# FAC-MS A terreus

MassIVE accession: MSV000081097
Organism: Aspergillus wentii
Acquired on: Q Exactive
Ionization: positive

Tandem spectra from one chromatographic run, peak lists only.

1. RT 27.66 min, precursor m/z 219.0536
# DOMINANT (50-100%)
191.0586 147.0325
# INTERMEDIATE (15-50%)
219.0535 173.0481 172.9519 154.9413
# MINOR (0-15%)
209.0691 192.0620 175.0810 165.0430 136.9308 129.0221 103.0068 84.9965 56.9655

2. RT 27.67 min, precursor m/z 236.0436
# DOMINANT (50-100%)
219.0535 191.0586
# INTERMEDIATE (15-50%)
173.0481 172.9519 154.9413 147.0325
# MINOR (0-15%)
217.1947 209.0692 207.0310 195.9678 189.0204 179.1063 177.9573 172.9427 165.0430 136.9308 129.0221 101.0599

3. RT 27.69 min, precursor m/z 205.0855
# DOMINANT (50-100%)
149.0231
# INTERMEDIATE (15-50%)
187.0812 163.0274 145.0169
# MINOR (0-15%)
179.0491 177.0788 176.0824 164.0307 163.9399 150.0263 133.0074 131.0188 119.0015 100.9912 87.0445 57.0706 56.9655

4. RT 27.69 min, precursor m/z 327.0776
# DOMINANT (50-100%)
327.0768
# INTERMEDIATE (15-50%)
233.0358 98.9844
# MINOR (0-15%)
305.0382 287.0279 261.0126 251.0459 243.0018 234.0390 229.1006 228.0926 193.0546 191.0586 173.0482 171.0800 153.0697 152.0618 95.0495

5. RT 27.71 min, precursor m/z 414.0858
# DOMINANT (50-100%)
391.0686 301.0740 257.0842
# INTERMEDIATE (15-50%)
373.0572 319.0837 283.0634 275.0947 102.9703 84.9601
# MINOR (0-15%)
409.0815 392.0721 302.0770 258.0879 255.0305 239.0736 191.0587 172.9518 154.9414

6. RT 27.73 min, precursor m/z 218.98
# DOMINANT (50-100%)
191.0587 147.0326
# INTERMEDIATE (15-50%)
173.0482 154.9413
# MINOR (0-15%)
209.0693 192.0620 172.9520 165.0432 136.9309 129.0222 103.0069 56.9655

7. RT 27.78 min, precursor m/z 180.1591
# DOMINANT (50-100%)
97.9916 56.9655
# MINOR (0-15%)
163.0275 145.0170 123.0804 123.0441 121.1011 119.0016 116.9860 116.0020 107.0857 105.0337 98.9757 89.0601

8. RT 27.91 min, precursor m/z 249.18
# DOMINANT (50-100%)
161.0958
# INTERMEDIATE (15-50%)
191.0588 118.0778
# MINOR (0-15%)
231.1011 209.0246 203.1063 189.0910 184.9693 176.1194 173.0483 162.0991 160.1244 150.0673 147.0327 145.0169 133.1011 84.9601 79.0547

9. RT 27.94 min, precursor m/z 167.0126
# DOMINANT (50-100%)
84.9601
# INTERMEDIATE (15-50%)
102.9705
# MINOR (0-15%)
125.9862 120.9808 105.0387

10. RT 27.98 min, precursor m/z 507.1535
# DOMINANT (50-100%)
219.0537
# INTERMEDIATE (15-50%)
191.0588
# MINOR (0-15%)
237.0640 220.0571 173.0483 147.0326

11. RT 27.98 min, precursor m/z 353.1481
# DOMINANT (50-100%)
219.0536
# INTERMEDIATE (15-50%)
191.0587
# MINOR (0-15%)
307.1419 257.1530 237.0640 220.0569 173.0482 147.0326 74.0970

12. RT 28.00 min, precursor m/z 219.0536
# DOMINANT (50-100%)
191.0587
# INTERMEDIATE (15-50%)
219.0537 173.0482 147.0326
# MINOR (0-15%)
209.0692 192.0621 175.0812 172.9520 165.0431 154.9413 136.9309 129.0222 103.0069 84.9965 56.9655

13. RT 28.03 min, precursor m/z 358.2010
# DOMINANT (50-100%)
341.0934 289.0443 243.0537 225.0432 149.0232 115.0391 91.0547
# INTERMEDIATE (15-50%)
315.1480 271.0342 250.1882 195.0517 191.0589 87.0446 86.0968 70.0658
# MINOR (0-15%)
341.1264 261.0646 223.0468

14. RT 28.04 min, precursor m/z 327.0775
# DOMINANT (50-100%)
327.0769
# INTERMEDIATE (15-50%)
233.0357 98.9845
# MINOR (0-15%)
305.0385 287.0278 281.0282 261.0128 251.0462 243.0022 229.1011 228.0928 193.0547 191.0588 173.0481 171.0802 153.0696 152.0616 95.0496

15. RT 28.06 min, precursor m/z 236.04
# DOMINANT (50-100%)
219.0535 191.0587
# INTERMEDIATE (15-50%)
173.0482 172.9519 154.9413 147.0325 101.0599
# MINOR (0-15%)
217.1946 209.0691 207.0311 195.9679 189.0204 179.1062 177.9572 165.0431 163.0048 136.9308 129.0222

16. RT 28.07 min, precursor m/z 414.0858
# DOMINANT (50-100%)
301.0740 257.0842
# INTERMEDIATE (15-50%)
391.0691 319.0836 283.0634 275.0948 255.0478 172.9523 84.9601
# MINOR (0-15%)
409.0803 392.0726 373.0587 258.0873 255.0305 239.0739 191.0589 154.9415 102.9706

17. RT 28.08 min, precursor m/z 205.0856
# DOMINANT (50-100%)
149.0231
# INTERMEDIATE (15-50%)
163.0274 145.0169
# MINOR (0-15%)
187.0813 179.0491 177.0787 176.0824 164.0307 163.9399 150.0263 147.0802 133.0074 131.0187 119.0016 100.9912 87.0445 57.0706 56.9655

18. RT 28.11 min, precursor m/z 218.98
# DOMINANT (50-100%)
191.0586
# INTERMEDIATE (15-50%)
173.0481 147.0325
# MINOR (0-15%)
209.0692 192.0619 175.0811 172.9519 165.0431 154.9413 136.9309 129.0221 103.0068 84.9965 56.9655

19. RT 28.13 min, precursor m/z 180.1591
# DOMINANT (50-100%)
97.9916 56.9655
# INTERMEDIATE (15-50%)
163.0275
# MINOR (0-15%)
175.0638 145.0170 123.0804 123.0441 121.1011 119.0016 116.9859 116.0019 107.0705 105.0386 105.0337 100.9912 98.9757 89.0601 73.0290

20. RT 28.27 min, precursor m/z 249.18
# DOMINANT (50-100%)
161.0957
# INTERMEDIATE (15-50%)
191.0586 118.0776
# MINOR (0-15%)
231.1007 209.0246 203.1061 189.0905 184.9692 176.1192 173.0481 162.0989 160.1243 150.0672 147.0324 133.1010 114.0913 95.0857 84.9601

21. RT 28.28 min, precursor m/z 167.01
# DOMINANT (50-100%)
84.9601
# INTERMEDIATE (15-50%)
102.9705
# MINOR (0-15%)
146.0859 125.9862 120.9808 105.0386 96.0335

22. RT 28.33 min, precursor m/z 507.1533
# DOMINANT (50-100%)
219.0536
# INTERMEDIATE (15-50%)
191.0587 173.0482
# MINOR (0-15%)
237.0640 220.0570 209.0692 147.0326

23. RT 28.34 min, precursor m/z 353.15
# DOMINANT (50-100%)
219.0534
# INTERMEDIATE (15-50%)
191.0586
# MINOR (0-15%)
307.1419 237.0639 220.0567 173.0481 74.0970

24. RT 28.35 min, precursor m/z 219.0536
# DOMINANT (50-100%)
191.0586
# INTERMEDIATE (15-50%)
219.0535 173.0482 147.0325
# MINOR (0-15%)
209.0692 192.0619 175.0811 172.9519 165.0431 154.9412 136.9308 129.0221 103.0069 84.9965 56.9655

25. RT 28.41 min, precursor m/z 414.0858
# DOMINANT (50-100%)
301.0739 257.0843
# INTERMEDIATE (15-50%)
391.0689 319.0849 283.0633 275.0949 255.0475 191.0587 154.9413 84.9601
# MINOR (0-15%)
409.0796 373.0590 289.1068 256.0486 255.0302 239.0736 172.9521 102.9704

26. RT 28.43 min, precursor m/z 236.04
# DOMINANT (50-100%)
219.0536 191.0587
# INTERMEDIATE (15-50%)
173.0482 172.9520 154.9413 147.0326 101.0600
# MINOR (0-15%)
209.0693 207.0311 195.9680 189.0205 179.1064 177.9572 165.0431 163.0049 154.0747 136.9309 129.0222

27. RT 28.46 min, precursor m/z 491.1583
# DOMINANT (50-100%)
203.0757 203.0586
# INTERMEDIATE (15-50%)
221.0691 175.0637
# MINOR (0-15%)
301.0738 257.0839 247.0846 204.0780 204.0627 193.0740 175.0809 157.0530 84.9601

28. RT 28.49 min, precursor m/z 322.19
# DOMINANT (50-100%)
207.0310 203.0585 189.0204
# INTERMEDIATE (15-50%)
295.1070 278.0803 221.0692 219.0535 191.0586 175.0638 157.0490
# MINOR (0-15%)
250.0858 249.0777 204.0622 180.0076 173.0482 161.9970 149.0229 84.9601

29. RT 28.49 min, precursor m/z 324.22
# DOMINANT (50-100%)
149.0231
# INTERMEDIATE (15-50%)
219.0537 191.0588
# MINOR (0-15%)
289.1064 243.0535 207.0314 189.0207 175.0637 173.0485 154.0746 150.0266 105.0386 102.9705 95.0858 84.9601 69.0705 59.0499 57.0706

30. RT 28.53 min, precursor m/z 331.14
# DOMINANT (50-100%)
289.1063
# INTERMEDIATE (15-50%)
290.1095 247.0847 191.0586 91.0546
# MINOR (0-15%)
299.0545 291.1241 215.1062 199.1112 197.0957 195.0285 187.1115 181.0491 173.0958 173.0482 149.0230 147.0324 98.9844

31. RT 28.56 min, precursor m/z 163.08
# DOMINANT (50-100%)
105.0337 100.0246 89.0601 82.0143
# INTERMEDIATE (15-50%)
145.0170 119.0016 100.9913 84.9602 73.0290 57.0706 56.9655
# MINOR (0-15%)
145.0646 123.0403 118.0350 107.0705 106.0370 83.0860 69.0341

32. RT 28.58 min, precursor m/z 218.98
# DOMINANT (50-100%)
191.0587 147.0326
# INTERMEDIATE (15-50%)
173.0482
# MINOR (0-15%)
209.0693 192.0621 175.0811 172.9520 165.0431 154.9414 136.9309 129.0222 103.0069 84.9965 56.9655

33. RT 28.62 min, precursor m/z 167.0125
# DOMINANT (50-100%)
84.9601
# INTERMEDIATE (15-50%)
102.9704
# MINOR (0-15%)
146.0859 125.9861 120.9808 110.0576 105.0386 96.0335

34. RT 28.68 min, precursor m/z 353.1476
# DOMINANT (50-100%)
219.0536
# INTERMEDIATE (15-50%)
191.0587
# MINOR (0-15%)
307.1420 237.0641 220.0569 173.0483

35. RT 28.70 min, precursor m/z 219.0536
# DOMINANT (50-100%)
191.0586 147.0325
# INTERMEDIATE (15-50%)
219.0535 173.0481
# MINOR (0-15%)
209.0691 192.0619 175.0811 172.9518 165.0431 154.9413 136.9309 129.0222 103.0068 84.9965 56.9655

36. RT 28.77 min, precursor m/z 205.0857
# DOMINANT (50-100%)
149.0231
# INTERMEDIATE (15-50%)
187.0813 177.0788 163.0274 145.0170 119.0016
# MINOR (0-15%)
179.0491 176.0823 164.0307 163.9398 150.0264 146.0203 133.0074 131.0188 100.9912 87.0445 57.0706 56.9655

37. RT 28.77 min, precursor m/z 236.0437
# DOMINANT (50-100%)
219.0535 191.0587
# INTERMEDIATE (15-50%)
173.0482 172.9519 154.9413 147.0325 101.0599
# MINOR (0-15%)
217.1947 209.0692 207.0310 195.9678 189.0204 179.1064 177.9572 165.0431 163.0049 136.9308 129.0221

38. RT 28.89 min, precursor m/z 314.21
# DOMINANT (50-100%)
314.2104 91.0546
# INTERMEDIATE (15-50%)
149.0230 92.0579
# MINOR (0-15%)
283.0593 237.1632 233.1529 231.1072 150.0263

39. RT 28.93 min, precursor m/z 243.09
# DOMINANT (50-100%)
243.0871 203.0587 175.0638
# INTERMEDIATE (15-50%)
221.0691 203.0755 84.9601
# MINOR (0-15%)
216.0764 215.0251 197.0148 193.0744 175.0808 172.0867 168.0029 157.0533 154.0746 131.0377 108.9627 102.9705

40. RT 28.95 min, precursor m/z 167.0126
# DOMINANT (50-100%)
84.9601
# INTERMEDIATE (15-50%)
102.9705
# MINOR (0-15%)
146.0860 125.9862 120.9808 110.0576 105.0386 96.0335

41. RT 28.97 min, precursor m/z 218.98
# DOMINANT (50-100%)
191.0588 147.0326
# INTERMEDIATE (15-50%)
173.0483
# MINOR (0-15%)
209.0694 192.0621 175.0813 172.9520 165.0432 154.9414 136.9310 129.0222 103.0069 84.9965 56.9655

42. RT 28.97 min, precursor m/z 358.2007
# DOMINANT (50-100%)
243.0535
# INTERMEDIATE (15-50%)
289.0439 225.0430 191.0587 91.0546
# MINOR (0-15%)
341.0923 315.1468 290.0464 271.0345 261.0642 223.0463 199.0639 195.0283 173.0484 157.0831 149.0231 115.0391 87.0445

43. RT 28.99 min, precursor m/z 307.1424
# DOMINANT (50-100%)
243.0535 191.0587
# INTERMEDIATE (15-50%)
290.1093 289.1064 225.0430 207.0311 189.0204 173.0482 147.0325
# MINOR (0-15%)
279.1118 261.0639 220.9910 219.0534 203.0587 190.0233 189.0784 154.0746 84.9602

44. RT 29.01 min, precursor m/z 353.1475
# DOMINANT (50-100%)
219.0535
# INTERMEDIATE (15-50%)
191.0587
# MINOR (0-15%)
307.1419 237.0640 220.0568 173.0482

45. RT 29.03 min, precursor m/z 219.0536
# DOMINANT (50-100%)
191.0586
# INTERMEDIATE (15-50%)
219.0535 173.0482 147.0325
# MINOR (0-15%)
209.0692 192.0620 175.0811 172.9520 165.0431 154.9413 136.9309 129.0222 103.0069 84.9965 56.9655

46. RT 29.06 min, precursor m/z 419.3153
# DOMINANT (50-100%)
149.0231
# INTERMEDIATE (15-50%)
85.1016 71.0861 57.0706
# MINOR (0-15%)
279.1373 191.0590 150.0264 118.0865 108.0445

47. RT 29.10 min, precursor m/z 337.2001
# DOMINANT (50-100%)
259.1688 219.0536 203.0761 189.0907
# INTERMEDIATE (15-50%)
260.1721 249.1117 191.0587
# MINOR (0-15%)
258.1566 244.2267 237.0641 220.0486 204.0775 203.1063 190.0940 175.0813 173.0482 147.0326 91.0546

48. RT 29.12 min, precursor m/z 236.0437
# DOMINANT (50-100%)
219.0535 191.0586
# INTERMEDIATE (15-50%)
173.0481 172.9518 154.9413 147.0325
# MINOR (0-15%)
209.0692 207.0309 195.9678 189.0205 179.1062 177.9573 175.0638 165.0431 163.0048 136.9308 129.0221 101.0599

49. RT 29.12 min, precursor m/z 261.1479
# DOMINANT (50-100%)
219.0535 191.0586
# INTERMEDIATE (15-50%)
220.0569 192.0619 173.0481 147.0325
# MINOR (0-15%)
261.1478 238.0587 220.0663 220.0483 215.1425 209.0691 203.0586 175.0638 174.0515 173.1321 129.0221 103.0068

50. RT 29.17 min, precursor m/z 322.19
# DOMINANT (50-100%)
207.0310 203.0587 189.0205
# INTERMEDIATE (15-50%)
295.1071 278.0806 221.0692 191.0587 175.0638 157.0490
# MINOR (0-15%)
250.0858 249.0778 244.1769 219.0536 204.0625 180.0076 173.0483 163.0048 84.9601

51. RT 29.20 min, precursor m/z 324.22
# DOMINANT (50-100%)
149.0231
# INTERMEDIATE (15-50%)
219.0536 191.0586
# MINOR (0-15%)
296.1109 295.1073 279.0320 207.0515 207.0310 191.0211 189.0204 175.0637 173.0481 150.0264 95.0859 81.0704 69.0705 59.0499 57.0706

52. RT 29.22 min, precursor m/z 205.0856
# DOMINANT (50-100%)
149.0231
# INTERMEDIATE (15-50%)
187.0812 177.0787 163.0274 145.0169 131.0188 119.0016
# MINOR (0-15%)
179.0491 176.0823 164.0307 163.9399 150.0263 146.0203 133.0074 100.9912 87.0445 57.0706 56.9655

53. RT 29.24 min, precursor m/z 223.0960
# DOMINANT (50-100%)
149.0230
# MINOR (0-15%)
195.0516 177.0542 177.0420 168.0364 159.0312 150.0263 88.0761

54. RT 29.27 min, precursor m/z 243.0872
# DOMINANT (50-100%)
243.0871
# INTERMEDIATE (15-50%)
203.0587 175.0638
# MINOR (0-15%)
221.0691 218.0919 216.0762 215.0252 203.0754 200.0814 197.0145 193.0743 173.0959 172.0865 168.0028 157.0533 131.0377 102.9704 84.9601

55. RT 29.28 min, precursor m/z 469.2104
# DOMINANT (50-100%)
451.1996 191.0587
# INTERMEDIATE (15-50%)
469.2093 452.2023 407.2098 173.0480 157.0830
# MINOR (0-15%)
455.9028 335.1244 304.0086 303.0056 291.7805 283.1687 241.1580 219.0536 189.0902 148.8692 147.0325

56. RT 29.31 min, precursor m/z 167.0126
# DOMINANT (50-100%)
84.9601
# INTERMEDIATE (15-50%)
102.9705
# MINOR (0-15%)
146.0860 125.9862 120.9808 110.0576 105.0386 96.0335

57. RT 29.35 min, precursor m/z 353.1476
# DOMINANT (50-100%)
219.0535
# INTERMEDIATE (15-50%)
191.0586
# MINOR (0-15%)
307.1418 237.0639 220.0568 173.0481

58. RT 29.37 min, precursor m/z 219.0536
# DOMINANT (50-100%)
191.0588 147.0326
# INTERMEDIATE (15-50%)
219.0537 173.0483
# MINOR (0-15%)
209.0692 192.0621 175.0812 172.9519 165.0432 154.9414 136.9309 129.0222 103.0069 84.9965 56.9655

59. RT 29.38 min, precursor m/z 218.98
# DOMINANT (50-100%)
191.0585 147.0325
# INTERMEDIATE (15-50%)
173.0481
# MINOR (0-15%)
209.0691 192.0619 175.0811 172.9519 165.0430 154.9412 129.0221 103.0068 56.9655

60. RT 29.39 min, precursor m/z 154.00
# DOMINANT (50-100%)
105.0386
# INTERMEDIATE (15-50%)
96.0335
# MINOR (0-15%)
147.0326 145.0170 140.0591 136.1047 132.0618 118.0463 114.0438 113.9638 91.0232 90.0635 89.0601 87.0283 82.0180 74.0687 73.0654

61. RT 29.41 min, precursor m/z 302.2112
# DOMINANT (50-100%)
285.1843 215.1063
# INTERMEDIATE (15-50%)
286.1876 241.1582 191.0587 154.0748
# MINOR (0-15%)
302.2103 267.1736 257.1895 243.1378 242.1616 238.0593 229.1219 220.0488 216.1095 205.1220 175.0638 173.0483

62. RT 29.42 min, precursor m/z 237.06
# DOMINANT (50-100%)
219.0536 191.0587
# INTERMEDIATE (15-50%)
173.0482 154.9413 147.0326
# MINOR (0-15%)
220.0570 209.0693 192.0620 177.9572 172.9520 165.0430 138.0547 136.9308 129.0222 103.0068

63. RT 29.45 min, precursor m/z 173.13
# DOMINANT (50-100%)
154.0747 105.0386
# INTERMEDIATE (15-50%)
96.0335
# MINOR (0-15%)
173.1322 150.0139 147.0326 141.0669 140.0591 132.0617 132.0034 129.0098 118.0463 114.0438 109.1013 95.0858 91.0231 87.0283 67.0548

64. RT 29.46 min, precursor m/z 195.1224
# DOMINANT (50-100%)
154.0746
# INTERMEDIATE (15-50%)
105.0386 89.0601
# MINOR (0-15%)
191.0586 177.1633 177.0907 172.9518 163.0749 154.9412 140.0591 133.0857 132.0617 118.0462 112.9784 109.9587 96.0334 73.0653 71.9524

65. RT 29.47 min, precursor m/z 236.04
# DOMINANT (50-100%)
219.0535 191.0586
# INTERMEDIATE (15-50%)
173.0482 172.9519 154.9413 147.0325
# MINOR (0-15%)
209.0691 207.0311 195.9677 191.0211 189.0204 179.1063 177.9573 165.0431 163.0049 136.9308 129.0222 101.0600

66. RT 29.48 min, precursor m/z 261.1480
# DOMINANT (50-100%)
219.0536 191.0587
# INTERMEDIATE (15-50%)
220.0569 192.0620 173.0482 147.0326
# MINOR (0-15%)
261.1479 220.0663 220.0483 215.1427 209.0693 203.0587 175.0639 174.0516 173.1322 165.0432 129.0222 103.0069

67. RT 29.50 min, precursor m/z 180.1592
# DOMINANT (50-100%)
97.9916 56.9655
# INTERMEDIATE (15-50%)
163.0275 145.0170
# MINOR (0-15%)
175.0640 140.0591 123.0805 121.1012 119.0016 116.9860 116.0020 107.0858 107.0705 105.0387 105.0337 100.9913 98.9756 89.0601

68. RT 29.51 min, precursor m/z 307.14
# DOMINANT (50-100%)
191.0586
# INTERMEDIATE (15-50%)
207.0310 189.0204 173.0483 147.0325
# MINOR (0-15%)
289.1064 279.1117 243.0537 220.9913 219.0535 209.0690 208.0330 192.0622 190.0233 189.0785 180.0074 154.0748 81.0704

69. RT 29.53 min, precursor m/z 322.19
# DOMINANT (50-100%)
207.0311 203.0587 189.0206
# INTERMEDIATE (15-50%)
278.0807 221.0694 219.0536 191.0587 157.0492
# MINOR (0-15%)
249.0779 216.1087 204.0626 180.0078 175.0638 173.0480 163.0051 161.9971 149.0230 84.9601

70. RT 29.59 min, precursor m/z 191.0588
# DOMINANT (50-100%)
149.0231 128.0191
# INTERMEDIATE (15-50%)
150.0265 149.9526 149.9305 110.0088 108.9044 105.9632 59.0499
# MINOR (0-15%)
191.0588 174.0548 173.0958 163.0275 147.0326 145.1009 119.0491 105.9540 100.0247

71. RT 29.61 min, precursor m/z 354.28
# DOMINANT (50-100%)
220.0569 219.0536
# INTERMEDIATE (15-50%)
191.0587 173.0482 59.0499
# MINOR (0-15%)
308.1455 285.0086 239.0586 237.0640 236.0439 221.0584 221.0489 209.0697 192.0621 174.0515 147.0326 117.0911 73.0474

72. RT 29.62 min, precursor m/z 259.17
# DOMINANT (50-100%)
219.0535 191.0586
# INTERMEDIATE (15-50%)
173.0482 147.0325
# MINOR (0-15%)
241.1581 237.0640 209.0692 172.9519 165.0431 154.9413 129.0221

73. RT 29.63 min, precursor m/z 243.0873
# DOMINANT (50-100%)
243.0872
# INTERMEDIATE (15-50%)
203.0758 203.0588 175.0639
# MINOR (0-15%)
221.0692 216.0764 215.0253 197.0148 193.0744 179.9904 175.0810 173.0959 172.0866 168.0029 157.0533 131.0379 102.9705 84.9601

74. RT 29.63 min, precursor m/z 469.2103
# DOMINANT (50-100%)
451.2000 191.0588
# INTERMEDIATE (15-50%)
469.2100 452.2029 407.2102 173.0482 157.0832 147.0326
# MINOR (0-15%)
455.9156 408.2127 353.1259 335.1227 303.0062 291.1256 241.1583 219.0535 209.0692 135.1013
